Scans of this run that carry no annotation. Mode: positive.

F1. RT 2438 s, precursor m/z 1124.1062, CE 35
BEGIN PEAKS
	990.0347: 20
	991.0753: 24
	992.2168: 100
	1077.8829: 28
END PEAKS

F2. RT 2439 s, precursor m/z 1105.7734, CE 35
BEGIN PEAKS
	898.5951: 100
	1017.4846: 29
	1033.0120: 42
	1035.7310: 100
	1044.6377: 51
	1067.8403: 41
	1069.6710: 26
	1087.2004: 17
END PEAKS

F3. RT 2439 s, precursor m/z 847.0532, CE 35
BEGIN PEAKS
	758.9064: 6
	783.6060: 6
	809.7111: 5
	811.8461: 5
	812.9494: 8
	828.9159: 14
	832.0914: 100
END PEAKS

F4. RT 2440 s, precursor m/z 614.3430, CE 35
BEGIN PEAKS
	229.2219: 13
	263.0713: 27
	288.2280: 12
	417.3652: 4
	463.5043: 21
	486.9159: 7
	504.9694: 21
	521.0210: 14
	524.1265: 28
	539.0250: 14
	541.7097: 47
	567.2490: 30
	567.9189: 58
	570.7001: 48
	572.9024: 18
	578.1234: 13
	589.9846: 6
	596.0121: 100
	597.0745: 90
	601.1565: 13
	602.6755: 13
	608.2909: 35
END PEAKS

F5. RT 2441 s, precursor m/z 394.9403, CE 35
BEGIN PEAKS
	116.9208: 20
	128.0331: 18
	149.1115: 21
	159.1973: 24
	195.2496: 18
	218.2098: 19
	247.1021: 37
	265.0349: 25
	293.0248: 39
	324.3193: 26
	339.3046: 50
	349.1497: 52
	350.4238: 57
	353.1913: 22
	353.8846: 51
	359.2442: 33
	360.4377: 26
	366.9273: 20
	371.7133: 14
	377.3922: 100
	381.2645: 17
	386.1165: 34
END PEAKS

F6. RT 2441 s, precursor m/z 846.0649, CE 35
BEGIN PEAKS
	546.3578: 7
	563.0020: 6
	621.1093: 9
	746.7215: 36
	756.4342: 17
	758.7737: 15
	787.7585: 6
	791.9728: 11
	800.2206: 8
	807.6670: 20
	827.9144: 100
END PEAKS

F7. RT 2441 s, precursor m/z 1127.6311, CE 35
BEGIN PEAKS
	1026.7761: 60
	1091.6743: 37
	1102.6899: 92
	1112.9933: 100
END PEAKS

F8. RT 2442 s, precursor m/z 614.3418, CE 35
BEGIN PEAKS
	253.9768: 10
	357.3433: 14
	358.2082: 16
	404.3044: 6
	408.0417: 5
	426.2662: 10
	467.0841: 11
	476.2015: 16
	500.2395: 25
	543.1910: 13
	552.6535: 13
	567.9326: 76
	572.7298: 49
	576.6059: 15
	579.0591: 56
	585.0856: 21
	587.0783: 44
	587.9257: 6
	593.2059: 9
	595.6432: 37
	596.7650: 100
	597.4472: 22
END PEAKS

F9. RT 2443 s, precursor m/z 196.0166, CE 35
BEGIN PEAKS
	111.0794: 2
	137.9701: 100
	139.0885: 16
	151.1862: 9
	151.9934: 5
	154.9404: 76
	163.0858: 3
	172.9386: 3
	177.1237: 4
	178.0658: 5
END PEAKS

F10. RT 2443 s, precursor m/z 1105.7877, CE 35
BEGIN PEAKS
	1008.0728: 100
	1078.7068: 33
END PEAKS

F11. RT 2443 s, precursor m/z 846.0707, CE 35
BEGIN PEAKS
	385.2641: 30
	534.4232: 18
	658.9439: 28
	748.2005: 8
	754.1178: 7
	774.8062: 23
	777.0393: 24
	781.2545: 12
	786.4244: 26
	800.7668: 34
	818.9058: 12
	829.0786: 100
END PEAKS

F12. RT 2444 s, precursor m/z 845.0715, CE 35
BEGIN PEAKS
	798.8896: 72
	802.7981: 14
	808.8062: 77
	809.8087: 52
	811.5209: 43
	815.7815: 100
	824.7558: 19
	826.8616: 90
END PEAKS

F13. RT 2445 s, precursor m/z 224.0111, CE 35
BEGIN PEAKS
	152.1163: 5
	153.0676: 13
	165.1227: 5
	182.8811: 100
	200.9193: 6
	205.2365: 11
	206.1809: 7
	207.0422: 17
	208.0676: 9
END PEAKS

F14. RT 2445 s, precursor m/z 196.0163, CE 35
BEGIN PEAKS
	110.1137: 3
	133.0310: 3
	138.0456: 100
	139.0240: 17
	151.9998: 3
	155.0327: 83
	161.0390: 3
	168.0952: 3
	177.1013: 2
	178.1049: 8
	179.1511: 2
	184.1170: 5
END PEAKS

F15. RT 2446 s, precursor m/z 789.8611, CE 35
BEGIN PEAKS
	701.7653: 92
	725.7811: 11
	733.7346: 32
	735.9949: 25
	744.1578: 25
	757.8668: 100
	759.2839: 34
	772.6793: 56
END PEAKS

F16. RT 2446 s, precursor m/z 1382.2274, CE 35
BEGIN PEAKS
	928.3907: 100
	1309.9922: 61
	1336.3867: 65
END PEAKS

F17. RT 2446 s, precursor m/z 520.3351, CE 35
BEGIN PEAKS
	177.0476: 2
	282.2017: 2
	353.3662: 2
	415.2277: 5
	427.1517: 3
	430.0001: 4
	474.1861: 2
	493.1219: 2
	503.3597: 100
END PEAKS

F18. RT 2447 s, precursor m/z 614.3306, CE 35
BEGIN PEAKS
	271.8806: 15
	345.8922: 5
	467.1385: 19
	469.7948: 13
	474.4736: 18
	484.2400: 18
	489.1939: 46
	499.9678: 11
	519.7396: 61
	524.3388: 11
	554.8350: 65
	567.2328: 14
	567.9733: 4
	572.6686: 15
	573.2969: 22
	575.1219: 26
	586.8051: 15
	588.7357: 17
	591.8985: 25
	595.2073: 62
	596.0190: 100
	599.0379: 26
END PEAKS

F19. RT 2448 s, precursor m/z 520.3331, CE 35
BEGIN PEAKS
	177.1733: 3
	459.5079: 9
	462.1548: 2
	502.1174: 5
	503.3480: 100
END PEAKS

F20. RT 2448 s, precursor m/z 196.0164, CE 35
BEGIN PEAKS
	88.8731: 3
	134.0463: 2
	138.0090: 100
	139.0381: 18
	151.1097: 4
	151.9655: 5
	154.8828: 76
	161.0746: 2
	163.1475: 3
	172.9660: 2
	177.0868: 4
	178.0168: 5
END PEAKS

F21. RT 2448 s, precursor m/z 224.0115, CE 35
BEGIN PEAKS
	152.1311: 2
	153.0884: 8
	165.0509: 3
	180.0186: 3
	182.8492: 100
	195.8594: 5
	205.2092: 5
	205.9676: 5
	207.0342: 15
	208.0567: 5
END PEAKS

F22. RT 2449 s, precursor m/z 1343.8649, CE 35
BEGIN PEAKS
	1308.4749: 55
	1325.7899: 100
END PEAKS

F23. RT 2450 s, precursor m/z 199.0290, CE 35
BEGIN PEAKS
	67.0581: 4
	68.9688: 12
	72.0373: 5
	78.9702: 6
	80.9123: 11
	82.9798: 21
	85.9817: 4
	93.0460: 10
	95.0648: 9
	96.9781: 25
	99.9460: 9
	107.0626: 13
	109.0130: 5
	111.0608: 13
	114.1004: 7
	121.0498: 14
	125.0971: 4
	128.0159: 6
	157.8974: 100
	163.0511: 4
	180.2332: 3
	181.0119: 6
END PEAKS

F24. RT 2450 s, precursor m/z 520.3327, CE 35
BEGIN PEAKS
	501.9485: 3
	503.3936: 100
END PEAKS

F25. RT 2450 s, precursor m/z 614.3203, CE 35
BEGIN PEAKS
	357.7938: 15
	518.9083: 15
	526.7229: 22
	537.7405: 10
	540.9140: 10
	545.1942: 7
	548.5445: 18
	560.0172: 54
	567.8683: 18
	569.3204: 37
	570.1817: 17
	572.8389: 8
	580.7878: 15
	582.1436: 23
	587.0930: 23
	590.3856: 11
	593.5510: 7
	596.0270: 100
	598.8385: 9
	604.8889: 28
	612.3842: 9
END PEAKS

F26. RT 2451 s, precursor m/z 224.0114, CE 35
BEGIN PEAKS
	145.1494: 3
	149.9822: 2
	152.0337: 6
	152.9854: 11
	165.0744: 3
	176.9481: 2
	180.8824: 3
	182.8581: 100
	188.2322: 2
	193.0216: 3
	196.0939: 4
	200.9257: 11
	205.1571: 5
	207.0937: 21
	207.9618: 6
END PEAKS

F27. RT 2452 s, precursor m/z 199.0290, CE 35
BEGIN PEAKS
	66.9361: 5
	68.9977: 10
	72.0586: 3
	78.9425: 3
	80.9761: 10
	82.9524: 15
	85.9772: 4
	92.9979: 6
	94.9628: 9
	97.0318: 14
	100.1098: 8
	106.9888: 9
	111.0246: 12
	114.0384: 8
	121.0095: 9
	125.0852: 3
	128.1155: 4
	135.1512: 3
	142.1431: 3
	157.9066: 100
	163.1487: 3
	181.0536: 6
END PEAKS

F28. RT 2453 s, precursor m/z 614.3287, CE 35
BEGIN PEAKS
	357.1003: 31
	371.9752: 24
	487.1216: 9
	488.9087: 92
	520.5654: 54
	521.9033: 29
	523.3250: 13
	535.0251: 13
	556.5685: 25
	567.9183: 88
	569.0551: 66
	570.2303: 66
	572.7501: 82
	582.5405: 11
	585.9867: 45
	592.2555: 14
	596.2786: 100
	597.4888: 12
END PEAKS

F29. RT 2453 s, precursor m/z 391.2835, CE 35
BEGIN PEAKS
	149.0261: 100
	150.0493: 41
	167.0131: 23
	167.9045: 20
	229.8948: 6
	261.2512: 3
	278.9645: 16
	280.0411: 34
	301.8620: 5
	302.7480: 7
	314.2009: 3
	341.3281: 12
	345.9599: 19
	347.3592: 3
	348.1819: 5
	351.1094: 4
	362.9806: 3
	364.9382: 5
	367.7235: 4
	373.4160: 6
	374.2207: 12
	375.1163: 3
END PEAKS

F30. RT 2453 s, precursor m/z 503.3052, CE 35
BEGIN PEAKS
	175.0848: 43
	177.0190: 20
	178.9806: 19
	264.0443: 10
	265.2492: 75
	281.2957: 17
	333.2621: 8
	353.3101: 33
	371.3158: 8
	396.8636: 10
	415.1013: 30
	441.4975: 7
	446.2512: 10
	457.0142: 28
	459.3253: 27
	461.9817: 8
	466.8741: 11
	476.7067: 17
	481.0552: 10
	485.3240: 100
	487.2944: 18
	495.9071: 11
END PEAKS

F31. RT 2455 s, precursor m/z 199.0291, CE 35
BEGIN PEAKS
	66.9141: 4
	69.0025: 10
	71.9061: 3
	79.0201: 6
	80.9962: 9
	82.9354: 22
	85.9802: 5
	92.9671: 11
	95.0494: 12
	96.1331: 3
	96.9848: 17
	100.0406: 6
	107.0679: 13
	111.0253: 11
	114.0085: 7
	121.1052: 9
	125.0537: 4
	128.0601: 9
	158.0223: 100
	163.1545: 4
	180.1721: 4
	181.1966: 6
END PEAKS

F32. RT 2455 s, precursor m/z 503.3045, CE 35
BEGIN PEAKS
	176.9867: 54
	221.0519: 10
	240.0780: 13
	264.8944: 27
	281.1371: 16
	353.3851: 16
	371.3778: 22
	389.0026: 36
	407.1521: 18
	415.3947: 32
	428.0602: 10
	429.1461: 10
	449.4239: 10
	456.9665: 14
	458.8903: 28
	468.1923: 16
	472.0045: 29
	478.1598: 53
	479.8434: 25
	485.0842: 100
	485.8054: 9
	493.8389: 20
END PEAKS

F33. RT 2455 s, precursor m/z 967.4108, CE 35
BEGIN PEAKS
	680.2832: 52
	698.0795: 85
	855.6728: 100
	915.4069: 69
	919.8790: 94
	920.5955: 12
	948.4525: 62
	949.8391: 76
	952.5642: 23
	956.7877: 63
	965.0906: 14
END PEAKS

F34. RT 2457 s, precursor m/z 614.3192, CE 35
BEGIN PEAKS
	326.1975: 15
	348.1447: 24
	444.3665: 21
	452.1979: 13
	462.5359: 19
	485.4293: 27
	522.3096: 63
	552.6578: 35
	569.2439: 79
	572.9636: 39
	583.3784: 20
	590.3416: 24
	596.3982: 100
	597.2299: 36
	599.1132: 23
	602.0938: 53
END PEAKS

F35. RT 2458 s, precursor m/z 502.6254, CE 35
BEGIN PEAKS
	195.0312: 6
	221.2646: 25
	281.2487: 28
	307.2874: 31
	344.6840: 22
	386.1060: 9
	415.8462: 11
	418.0453: 16
	444.9360: 35
	456.3073: 6
	460.0856: 15
	461.0633: 26
	467.4615: 36
	475.1345: 38
	484.0747: 49
	485.1840: 100
	489.5470: 25
	500.9915: 11
END PEAKS

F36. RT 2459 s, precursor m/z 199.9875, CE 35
BEGIN PEAKS
	158.8646: 100
END PEAKS

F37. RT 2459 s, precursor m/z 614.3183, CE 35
BEGIN PEAKS
	267.1695: 14
	460.8365: 10
	465.9898: 35
	476.1710: 18
	497.1083: 12
	508.9778: 31
	515.5903: 5
	557.3495: 10
	560.0961: 13
	568.2689: 40
	572.8875: 15
	573.7759: 91
	577.0461: 13
	577.9772: 8
	578.6465: 21
	583.1396: 38
	590.5572: 7
	596.0667: 5
	597.3060: 14
	599.4167: 46
	605.3176: 100
	606.3080: 30
END PEAKS

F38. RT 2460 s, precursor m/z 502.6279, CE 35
BEGIN PEAKS
	245.1227: 14
	311.0582: 28
	359.2451: 20
	371.1140: 10
	385.7700: 20
	441.2104: 17
	443.3663: 22
	457.0269: 9
	458.7497: 9
	462.3404: 24
	466.2960: 22
	468.1758: 9
	471.0375: 32
	478.3102: 10
	479.8189: 82
	482.3248: 16
	484.3643: 83
	485.2686: 100
	488.4251: 68
	492.9713: 50
	494.5357: 37
END PEAKS

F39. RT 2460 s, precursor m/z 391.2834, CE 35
BEGIN PEAKS
	133.0634: 3
	148.9953: 100
	150.1017: 36
	167.1493: 20
	167.8243: 10
	220.2077: 3
	260.2555: 7
	262.0976: 2
	279.1603: 15
	280.0337: 4
	290.1367: 7
	302.8852: 6
	315.2930: 2
	329.3202: 5
	346.3631: 7
	347.7822: 4
	350.3282: 12
	350.9908: 7
	355.8960: 6
	364.2128: 4
	373.8618: 18
	375.0003: 13
END PEAKS

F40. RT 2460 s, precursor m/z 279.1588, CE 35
BEGIN PEAKS
	94.9519: 2
	149.0325: 29
	167.0423: 25
	204.8092: 100
	235.0890: 3
	237.1769: 5
	237.9654: 15
	243.2267: 3
	261.1583: 11
END PEAKS

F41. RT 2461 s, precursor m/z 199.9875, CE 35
BEGIN PEAKS
	158.9377: 100
END PEAKS

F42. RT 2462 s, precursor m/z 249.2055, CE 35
BEGIN PEAKS
	101.0011: 5
	114.9379: 29
	117.0388: 9
	172.9902: 100
	174.9590: 10
	193.2052: 3
	203.0036: 4
	208.0199: 3
	231.1099: 9
END PEAKS

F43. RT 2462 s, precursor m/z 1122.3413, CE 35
BEGIN PEAKS
	543.3053: 4
	666.2255: 4
	678.4312: 6
	758.1740: 10
	766.0800: 3
	778.1683: 23
	779.1387: 5
	787.3196: 3
	790.1930: 11
	791.2365: 2
	799.1140: 3
	878.1581: 47
	878.8777: 3
	890.2390: 56
	891.2271: 14
	969.8693: 8
	990.1256: 100
	991.2279: 20
	1104.6963: 3
END PEAKS

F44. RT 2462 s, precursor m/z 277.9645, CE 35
BEGIN PEAKS
	160.9369: 4
	172.9693: 3
	184.9469: 3
	221.2660: 5
	230.8860: 7
	231.9529: 3
	235.1264: 100
	236.1938: 23
	236.9387: 66
	250.2629: 6
	252.9205: 4
	259.0717: 7
	260.1142: 19
END PEAKS

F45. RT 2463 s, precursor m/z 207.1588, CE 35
BEGIN PEAKS
	89.0093: 19
	119.1463: 4
	133.0501: 42
	136.8801: 2
	145.0826: 29
	147.0934: 2
	149.0702: 3
	151.0512: 100
	165.9174: 5
	189.1717: 13
END PEAKS

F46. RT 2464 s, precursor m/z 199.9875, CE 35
BEGIN PEAKS
	158.8640: 100
END PEAKS

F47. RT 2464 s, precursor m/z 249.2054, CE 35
BEGIN PEAKS
	101.0029: 8
	114.8639: 32
	116.9504: 11
	172.9401: 100
	174.9414: 11
	178.9947: 2
	193.1310: 4
	203.1311: 4
	207.9822: 3
	208.8460: 2
	231.0177: 10
END PEAKS

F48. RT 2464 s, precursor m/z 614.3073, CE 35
BEGIN PEAKS
	357.0850: 5
	460.5479: 4
	463.0270: 8
	474.4786: 15
	479.7621: 6
	528.7202: 18
	532.0146: 7
	537.7209: 42
	542.4980: 18
	549.8900: 6
	562.6498: 14
	567.3598: 7
	569.9368: 19
	573.2717: 100
	578.1035: 25
	590.2242: 6
	595.3793: 8
	596.6552: 25
	597.3630: 27
	606.2568: 20
END PEAKS

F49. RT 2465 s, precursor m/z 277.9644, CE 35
BEGIN PEAKS
	146.8871: 5
	172.1551: 3
	193.1188: 2
	203.1520: 4
	216.8647: 3
	218.8390: 6
	221.0537: 3
	221.8872: 3
	233.2241: 5
	234.0357: 6
	235.1530: 96
	237.0308: 100
	243.0657: 4
	247.2890: 2
	248.8978: 3
	260.2003: 16
	261.1504: 7
	268.0341: 4
END PEAKS

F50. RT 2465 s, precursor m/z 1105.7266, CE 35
BEGIN PEAKS
	995.6650: 100
	1075.3027: 19
END PEAKS

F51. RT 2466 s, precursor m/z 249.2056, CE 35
BEGIN PEAKS
	114.9242: 38
	117.0037: 16
	133.1212: 3
	173.0240: 100
	175.1073: 6
	190.9953: 2
	193.0221: 6
	207.9640: 5
	221.0634: 4
	230.1579: 2
	231.0862: 10
END PEAKS

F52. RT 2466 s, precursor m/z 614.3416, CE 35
BEGIN PEAKS
	518.0303: 24
	520.2823: 6
	540.1125: 6
	546.7856: 23
	562.7888: 10
	567.7648: 41
	568.7728: 6
	570.3478: 40
	572.9330: 26
	577.1392: 5
	582.9075: 71
	588.8494: 25
	590.8138: 38
	596.2448: 92
	596.9105: 100
	597.5725: 12
	604.9512: 24
END PEAKS

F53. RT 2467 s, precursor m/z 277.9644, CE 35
BEGIN PEAKS
	113.0159: 3
	123.0527: 2
	137.0339: 2
	149.0469: 3
	215.0757: 11
	229.2526: 3
	231.0578: 12
	233.2501: 8
	235.1722: 100
	236.9940: 58
	241.2406: 2
	250.1675: 4
	254.8008: 2
	259.7150: 22
	266.7964: 6
END PEAKS

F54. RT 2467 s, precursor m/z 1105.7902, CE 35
BEGIN PEAKS
	1076.4429: 79
	1090.5597: 100
END PEAKS

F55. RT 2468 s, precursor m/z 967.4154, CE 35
BEGIN PEAKS
	714.6021: 57
	761.4943: 17
	867.4781: 83
	902.8242: 37
	914.5607: 35
	921.4194: 100
	923.6624: 14
	931.4909: 24
	949.0044: 36
END PEAKS

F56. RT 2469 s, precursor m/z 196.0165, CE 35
BEGIN PEAKS
	89.0257: 3
	109.9420: 9
	110.9600: 3
	121.1187: 3
	133.1454: 2
	134.1051: 2
	136.1652: 3
	138.0765: 100
	139.1414: 12
	151.1657: 6
	151.9112: 3
	154.9332: 94
	162.9879: 4
	173.1033: 3
	177.0624: 4
	177.9996: 4
	181.1494: 2
	184.2004: 4
END PEAKS

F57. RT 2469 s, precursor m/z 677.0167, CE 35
BEGIN PEAKS
	422.8820: 29
	502.4509: 80
	565.3726: 25
	579.0002: 42
	611.6588: 38
	613.0701: 100
	632.2589: 15
	632.9603: 34
	641.0036: 74
	653.9774: 35
	658.7087: 19
	659.6923: 33
	661.7999: 92
	665.3710: 17
END PEAKS

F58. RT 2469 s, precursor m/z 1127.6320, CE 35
BEGIN PEAKS
	1090.7837: 11
	1108.1394: 100
	1110.9164: 59
END PEAKS

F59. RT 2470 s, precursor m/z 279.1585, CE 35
BEGIN PEAKS
	100.9848: 2
	149.0098: 40
	166.9927: 43
	175.1137: 2
	204.7766: 100
	233.2099: 2
	235.2817: 3
	238.0464: 11
	251.0393: 5
	261.1193: 11
END PEAKS

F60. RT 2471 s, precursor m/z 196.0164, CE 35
BEGIN PEAKS
	109.9830: 9
	112.1309: 2
	133.0161: 5
	136.9379: 4
	137.9813: 100
	139.0770: 17
	149.1702: 2
	151.1621: 5
	151.9056: 6
	154.9498: 95
	163.0270: 2
	168.1098: 5
	169.9168: 2
	178.2180: 8
	179.1313: 2
	184.2108: 13
END PEAKS

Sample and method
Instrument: LTQ-FT (Thermo Fisher Scientific)
Sample: blank or medium control
Study: LC-MS analysis of parsley
Repository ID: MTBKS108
